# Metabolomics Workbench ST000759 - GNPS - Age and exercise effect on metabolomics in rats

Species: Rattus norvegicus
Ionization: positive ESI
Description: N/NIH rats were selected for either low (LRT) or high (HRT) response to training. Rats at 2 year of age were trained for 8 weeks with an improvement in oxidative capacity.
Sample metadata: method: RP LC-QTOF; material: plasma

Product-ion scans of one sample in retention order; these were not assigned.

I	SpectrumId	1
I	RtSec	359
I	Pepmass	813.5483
       mz        RA
 184.0732        69
 341.3041        10
 342.3091         9
 502.3290        25
 627.5328        34
 628.5370       214
 630.5112        20
 728.5214        10
 754.4998        21
 795.6086        81
 813.5500      1000

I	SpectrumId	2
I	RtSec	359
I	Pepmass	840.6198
       mz        RA
 184.0735       129
 782.5683      1000
 840.6165       311

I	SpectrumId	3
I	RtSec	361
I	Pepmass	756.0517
       mz        RA
 184.0728      1000
 550.4943        46
 571.4680        68
 572.4750       129
 696.4620       219
 756.0469       565

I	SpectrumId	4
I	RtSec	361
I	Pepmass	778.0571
       mz        RA
 146.9822        42
 184.0734       145
 568.5064       149
 595.4628        53
 621.4881        99
 645.4822       187
 668.4982       172
 692.4954       242
 718.5026        71
 719.4613       129
 726.5705        89
 727.5715       654
 732.5482        69
 745.4759       146
 751.5692      1000
 756.5461        49
 769.4819       115
 770.5080        63
 778.0570       742

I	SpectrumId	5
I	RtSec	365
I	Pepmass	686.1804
       mz        RA
 207.0315        67
 223.0634       130
 266.9983        82
 281.0509       308
 297.0830       105
 341.0183        65
 355.0687       773
 371.1011       437
 373.0813        40
 429.0872       157
 669.1484        42
 686.1793      1000

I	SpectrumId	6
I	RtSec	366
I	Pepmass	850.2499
       mz        RA
 223.0622        47
 266.9980        63
 281.0502       134
 297.0819        48
 341.0166       146
 355.0690       526
 371.1002       395
 415.0356        23
 429.0871       203
 445.1180       253
 503.1056        77
 519.1355        46
 577.1231        38
 815.2084       211
 850.2460      1000

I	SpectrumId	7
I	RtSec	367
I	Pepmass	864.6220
       mz        RA
 184.0729       100
 806.5650      1000
 864.6174       219

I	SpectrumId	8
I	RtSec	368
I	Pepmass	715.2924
       mz        RA
 184.0740       289
 356.0804       100
 429.0979        83
 430.0860        55
 573.4858        64
 574.4919      1000

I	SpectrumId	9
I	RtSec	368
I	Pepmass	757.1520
       mz        RA
 124.9995        44
 184.0736      1000
 185.0765       123
 478.3297        55
 502.3263        66
 628.9320        50
 696.4616        53
 727.5167        50
 732.5536        64
 755.5251        66

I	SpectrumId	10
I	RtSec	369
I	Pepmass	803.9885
       mz        RA
 184.0734       539
 185.0777        59
 621.4793        48
 758.5657       295
 782.5651      1000
 783.5717       826
 784.5731       442

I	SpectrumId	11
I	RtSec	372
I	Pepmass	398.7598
       mz        RA
 163.0144        54
 295.1885        73
 319.1951      1000
 398.7650       318

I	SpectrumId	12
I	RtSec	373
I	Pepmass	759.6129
       mz        RA
  86.0981        46
 125.0004       108
 184.0726      1000
 184.9611        57
 185.0751       376
 497.3414        44
 757.1488       169

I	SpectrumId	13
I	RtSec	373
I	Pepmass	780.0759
       mz        RA
 184.0732       435
 185.0753        40
 597.4856        56
 758.5649       788
 759.5699      1000
 760.5742       482

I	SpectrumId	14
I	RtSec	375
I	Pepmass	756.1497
       mz        RA
 125.0009        53
 184.0731      1000

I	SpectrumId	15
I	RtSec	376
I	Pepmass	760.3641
       mz        RA
 124.9996        50
 184.0725      1000
 185.0758       437
 186.0772       186
 758.1476        55

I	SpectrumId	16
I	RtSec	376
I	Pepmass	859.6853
       mz        RA
 184.0724       308
 758.5640      1000
 759.5673        48
 760.5699        48

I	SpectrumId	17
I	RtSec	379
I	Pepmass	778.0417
       mz        RA
  81.0684        10
 184.0723        44
 319.1900        10
 373.0987         9
 478.3231       102
 479.3228        30
 502.3296       108
 503.3314        51
 575.5087        54
 576.4907        12
 576.5089        10
 579.5320        19
 605.5599        35
 637.9202        27
 649.4123        12
 649.9221        52
 737.4346        14
 738.4650        23
 758.5652        49
 759.5690        23
 762.4389        10
 778.0413      1000

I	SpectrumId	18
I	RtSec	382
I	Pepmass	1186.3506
       mz        RA
 184.0715        58
 721.4589        20
 746.5762        48
 747.4893        34
 758.5646       155
 780.5468       217
 780.5805        30
 781.5580        68
 782.5582        68
 784.5764       250
 785.5908        42
 804.5417        52
 804.5618        27
 804.5859        25
 806.5667       436
 807.5402        21
 807.5661       120
 808.5838       148
 820.5699        21
 830.5585       186
1182.5634        42
1186.3428      1000

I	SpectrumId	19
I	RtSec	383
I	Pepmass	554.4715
       mz        RA
 257.2112       496
 337.2730       463
 519.4395      1000
 554.4780       375

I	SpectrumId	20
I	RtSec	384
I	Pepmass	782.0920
       mz        RA
 184.0732      1000
 722.4776        54
 758.5746        92
 759.5736        65
 760.5722        51
 761.5779        51
 780.5521        54

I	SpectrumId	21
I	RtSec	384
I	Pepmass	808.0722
       mz        RA
 184.0734      1000
 624.5021        64
 748.4921        62
 784.5844        73
 785.5906        60
 806.5700        77
 808.0718        47

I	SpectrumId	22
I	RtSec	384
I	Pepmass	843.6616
       mz        RA
 184.0728       117
 784.5810        85
 785.5859      1000

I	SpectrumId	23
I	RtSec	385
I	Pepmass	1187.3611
       mz        RA
 184.0745        68
 623.4936        42
 747.4977        50
 784.5790       799
 785.5871        99
 806.5634      1000
 807.5543        56
 807.5834        47
 808.5847        78
 809.5869        54
1187.3541       687

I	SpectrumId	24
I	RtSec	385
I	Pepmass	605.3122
       mz        RA
 117.0101        52
 347.1843        17
 403.2411        15
 427.2472        59
 428.2523       146
 472.2105        16
 575.3062       324
 588.3404        30
 605.3153      1000

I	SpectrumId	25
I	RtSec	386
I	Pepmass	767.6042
       mz        RA
 184.0732       367
 185.0760        58
 339.2895        50
 340.2921        45
 625.5162        81
 626.5204      1000

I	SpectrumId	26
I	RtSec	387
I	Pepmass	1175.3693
       mz        RA
 184.0744       104
 754.6015        37
 758.5641       353
 759.5702        78
 772.5659        57
 780.5494        86
 781.5525       127
 782.5538       167
 784.5830       886
 785.5859       385
 786.5921        68
 806.5616       287
 807.5657       240
 808.5736       331
1175.3518      1000

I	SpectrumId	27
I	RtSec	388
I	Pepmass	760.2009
       mz        RA
 184.0731      1000
 185.0766       196
 186.0780        60
 341.0192        49
 355.0724       133
 371.1024       133
 758.1494        42
 760.2004       284

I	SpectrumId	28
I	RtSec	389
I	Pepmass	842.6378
       mz        RA
 184.0728       110
 784.5827      1000
 842.6345       236

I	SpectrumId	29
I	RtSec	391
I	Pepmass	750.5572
       mz        RA
 184.0740        50
 280.2716        44
 363.2889        46
 364.2606       343
 365.2641       435
 366.2660       214
 385.2732       482
 386.2762      1000
 387.2793       753
 509.2859        56
 510.2878        65
 607.5038        41
 608.5112        64
 609.5185       986
 732.5215        89

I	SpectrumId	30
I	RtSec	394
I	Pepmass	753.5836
       mz        RA
 570.5189       119
 612.5302        44
 694.5106       200
 742.5761        11
 753.5826      1000

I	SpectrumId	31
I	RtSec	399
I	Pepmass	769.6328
       mz        RA
 184.0732      1000
 185.0759       234
 628.5342        74
 760.5815       345
 761.5851       330
 767.1355        41

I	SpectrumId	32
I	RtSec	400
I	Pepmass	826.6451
       mz        RA
 184.0722       220
 768.5903      1000
 808.5932        48
 826.6441       530

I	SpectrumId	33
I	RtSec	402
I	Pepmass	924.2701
       mz        RA
 221.0843        25
 223.0640        43
 266.9992        61
 281.0513       126
 297.0824        40
 341.0180       169
 355.0701       481
 371.1013       478
 415.0353        27
 429.0882       428
 445.1194       306
 503.1061        69
 519.1373        68
 651.1429        27
 889.2292       273
 924.2645      1000

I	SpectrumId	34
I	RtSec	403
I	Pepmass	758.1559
       mz        RA
 184.0728      1000

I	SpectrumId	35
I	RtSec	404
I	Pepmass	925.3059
       mz        RA
 223.0633        96
 266.9988       141
 267.9988        54
 281.0508       259
 282.0515       123
 297.0825        85
 341.0184       346
 342.0176       219
 355.0697      1000
 356.0703       696
 371.1013       911
 372.1017       658
 429.0877       722
 430.0889       666
 445.1192       491
 446.1198       461
 503.1057        82
 504.1085       119
 519.1375        82
 520.1391       110
 652.1436        56
 890.2308       872

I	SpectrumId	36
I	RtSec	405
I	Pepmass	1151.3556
       mz        RA
 184.0736        68
 372.1017        35
 723.4777        56
 758.5694        39
 760.5842       671
 761.5912        41
 782.5636       795
 783.5695        57
1151.3483      1000

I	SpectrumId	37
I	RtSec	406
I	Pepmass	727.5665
       mz        RA
 337.2723       586
 338.2772       589
 390.2757       316
 391.2789       313
 461.2844        46
 585.5204        79
 586.5250      1000

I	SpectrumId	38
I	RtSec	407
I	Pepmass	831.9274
       mz        RA
 184.0731       528
 648.5630       158
 648.5856        41
 744.5977        75
 772.5411       154
 772.5756        40
 786.6048       135
 810.5959      1000
 811.6008       760
 812.6097       282

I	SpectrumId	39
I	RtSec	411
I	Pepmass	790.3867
       mz        RA
 184.0728      1000
 185.0757       499
 186.0771       425
 187.0812        81
 786.6125        87
 787.5978        72

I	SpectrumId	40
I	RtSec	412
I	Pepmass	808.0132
       mz        RA
 184.0725       417
 185.0738        44
 786.5972       682
 787.5999      1000
 788.6057       510

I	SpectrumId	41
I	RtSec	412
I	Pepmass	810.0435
       mz        RA
 184.0728      1000
 626.5139        50
 750.5078        54
 786.5995        74
 787.5972        70

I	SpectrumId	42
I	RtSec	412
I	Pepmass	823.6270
       mz        RA
 184.0730      1000
 185.0713       106
 186.0752        93
 196.0670        64
 502.3117        61
 607.5820       135
 786.5933       102
 787.5859       115
 787.6072       320
 788.6095        51
 808.5861       156
 809.6096       156
 810.5579       273
 810.6007       975
 812.6042        78

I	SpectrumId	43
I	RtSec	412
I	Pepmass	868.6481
       mz        RA
 184.0729       120
 810.5944      1000
 868.6407       242

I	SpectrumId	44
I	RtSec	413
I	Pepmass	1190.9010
       mz        RA
 184.0737        71
 625.5139        44
 749.5029        76
 786.5971       686
 787.5975       330
 808.5764      1000
 809.5790       415

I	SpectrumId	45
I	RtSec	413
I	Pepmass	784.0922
       mz        RA
 124.9998        42
 184.0725      1000
 185.0759        64

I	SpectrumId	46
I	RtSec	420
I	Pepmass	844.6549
       mz        RA
 184.0728       117
 786.5993      1000
 844.6493       262

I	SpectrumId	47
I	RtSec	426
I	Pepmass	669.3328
       mz        RA
 252.2661        99
 264.2680       151
 295.2901        86
 552.5378        78
 669.3257      1000

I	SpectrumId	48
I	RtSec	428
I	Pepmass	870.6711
       mz        RA
 184.0731       104
 812.6138      1000
 870.6664       217

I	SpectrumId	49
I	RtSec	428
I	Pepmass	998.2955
       mz        RA
 221.0822         9
 223.0625        12
 266.9977        21
 281.0503        63
 297.0825        12
 341.0173        58
 355.0692       178
 371.0999       197
 415.0329        12
 429.0868       147
 445.1180       130
 503.1046        83
 519.1386        25
 963.2456       116
 998.2833      1000

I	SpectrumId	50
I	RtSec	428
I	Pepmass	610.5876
       mz        RA
  59.0636       168
 311.2619        22
 312.2625        46
 313.2606        39
 337.2679        34
 338.2742        69
 339.2792        30
 355.0703        21
 369.3498        45
 534.5322        33
 575.4926       474
 593.4647        54
 593.5035        25
 610.5850      1000

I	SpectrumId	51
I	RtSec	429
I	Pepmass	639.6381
       mz        RA
  88.1133       300
 264.2727        80
 510.1816        19
 510.2852        47
 534.5234       178
 534.5494        16
 552.5386       148
 565.3600        20
 622.3248        95
 622.3495        21
 622.3937        74
 622.4245        14
 637.5983        28
 639.6368      1000

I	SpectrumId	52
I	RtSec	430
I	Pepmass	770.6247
       mz        RA
 184.0732       592
 629.5489      1000

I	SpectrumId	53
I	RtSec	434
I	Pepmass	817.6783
       mz        RA
 184.0719       170
 185.0764        10
 186.0792         9
 579.5354        36
 589.5586        12
 655.6030        15
 758.5163        41
 758.6027        29
 759.5720        75
 759.6351       217
 788.0911        10
 817.6708      1000

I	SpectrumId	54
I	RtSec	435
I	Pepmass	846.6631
       mz        RA
 184.0727       252
 788.6135      1000

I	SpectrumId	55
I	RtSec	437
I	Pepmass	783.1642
       mz        RA
 184.0745      1000
 467.2419       109
 598.5479        92
 599.5742       416
 723.5415       130
 762.6096       260
 781.6132       334

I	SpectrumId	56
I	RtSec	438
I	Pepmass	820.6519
       mz        RA
 184.0736       766
 748.5587        43
 761.5435        67
 762.5992      1000
 774.5754        62
 807.6340       260

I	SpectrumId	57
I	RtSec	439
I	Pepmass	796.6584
       mz        RA
 184.0735      1000
 655.5648       514

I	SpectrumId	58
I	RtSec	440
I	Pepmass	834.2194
       mz        RA
 207.0325        17
 223.0643        42
 266.9992        62
 281.0518        91
 297.0824        31
 341.0186       116
 355.0705       369
 371.1016       404
 429.0883       176
 445.1202       224
 447.0983        22
 650.5819        28
 774.5754        33
 775.5752        19
 834.2179      1000

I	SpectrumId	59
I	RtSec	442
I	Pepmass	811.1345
       mz        RA
 146.9789        73
 184.0740      1000
 467.2521        44
 605.5422       175
 627.5316       529
 628.5480        53
 751.5248       766
 752.5171       104
 774.5621        42
 788.6129       393
 809.1098        40

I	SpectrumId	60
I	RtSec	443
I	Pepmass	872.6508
       mz        RA
 184.0732       147
 785.6501        47
 789.6174        47
 813.5500        19
 814.6273       408
 872.6493      1000

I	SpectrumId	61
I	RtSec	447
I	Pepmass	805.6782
       mz        RA
 184.0732       173
 413.2637         8
 414.2692        13
 415.2715        10
 622.4856        12
 622.6109        12
 746.4806        17
 746.5992        23
 747.6133        17
 788.6191         9
 789.6195         7
 795.6324        11
 796.6295         9
 799.6662         8
 800.6682         7
 805.6702      1000

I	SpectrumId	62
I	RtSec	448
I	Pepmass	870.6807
       mz        RA
 184.0728       129
 687.5667       149
 811.5587       545
 812.6080      1000

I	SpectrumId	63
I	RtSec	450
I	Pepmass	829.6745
       mz        RA
 184.0728       188
 667.6384         9
 770.4708        10
 770.5912         8
 771.6084        17
 811.6628        11
 821.6461         8
 822.6437        12
 829.6750      1000
